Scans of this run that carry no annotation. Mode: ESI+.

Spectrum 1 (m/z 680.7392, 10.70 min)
380.2476	31
677.4563	610
677.7081	999
677.9577	798
678.2099	409
678.4614	288
678.7159	112
678.8403	31

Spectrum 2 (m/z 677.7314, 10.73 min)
175.1353	370
216.9256	518
233.1795	345
351.2253	448
389.2574	354
409.2631	460
416.2700	427
447.2939	415
496.3306	341
525.3441	382
662.2858	320
662.9420	477
674.2066	760
674.4613	427
674.6907	312
675.4658	999
675.9711	444

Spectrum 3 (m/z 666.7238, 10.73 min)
226.9522	262
438.7922	224
554.8687	224
662.9429	304
663.1182	414
663.2068	511
663.4540	999
663.7121	544
664.4414	381

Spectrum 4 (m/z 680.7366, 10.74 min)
677.4554	455
677.7094	999
677.7983	38
677.9597	709
678.1314	34
678.2098	433
678.4603	224
678.7093	57
678.9644	35

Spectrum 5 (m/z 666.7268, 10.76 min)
108.0907	210
117.0953	185
216.9274	223
662.9532	292
663.1113	350
663.2062	441
663.2542	223
663.4394	999
664.4236	297

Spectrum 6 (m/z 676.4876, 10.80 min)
117.0951	320
351.2249	215
409.7662	221
438.2864	475
496.3335	320
518.8441	210
525.8578	268
554.3736	287
583.3885	273
621.4230	224
642.4377	262
662.6921	262
673.1299	218
673.4546	726
673.7119	607
673.7897	260
673.9641	999
674.0605	218
674.2083	651
674.4664	218

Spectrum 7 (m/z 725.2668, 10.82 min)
216.9264	533
447.2935	359
493.3310	390
709.7468	565
710.2581	350
710.7340	435
721.4987	999
721.7414	641
721.8243	587
721.9922	824
722.1749	462
722.4821	609

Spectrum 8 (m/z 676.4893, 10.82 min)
99.0869	313
216.9279	323
380.2534	399
389.2488	422
409.2654	356
438.3025	363
467.8107	313
488.3318	343
489.3289	287
496.3390	317
525.3495	353
525.8701	346
548.3583	317
583.4019	435
583.8994	386
612.9169	254
613.4075	448
673.4621	999
673.6976	626
673.9662	689
674.2079	320

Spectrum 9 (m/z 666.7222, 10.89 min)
175.1360	260
410.2559	206
438.7889	175
467.3111	186
662.9452	180
663.1272	309
663.2059	311
663.4476	999
663.7138	333
663.9612	189
664.4380	368

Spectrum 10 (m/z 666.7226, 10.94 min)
175.1359	292
226.9555	380
233.1760	321
366.2365	265
467.3098	315
583.4044	328
662.9544	524
663.1213	360
663.2059	534
663.4435	999
663.7164	252
663.9480	590
664.4312	364

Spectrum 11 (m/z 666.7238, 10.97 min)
226.9545	517
468.2979	424
663.1241	358
663.2100	831
663.2874	393
663.4594	981
663.7175	517
663.7806	530
664.4354	999

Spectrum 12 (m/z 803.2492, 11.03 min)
216.9279	790
226.9545	999
380.2487	582
409.2650	860
438.2921	708
447.2942	544
496.3279	632
505.3334	480
525.3471	809

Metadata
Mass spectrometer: impact
Run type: blank
Method: LC-MS C18 positive ESI, maXis Impact
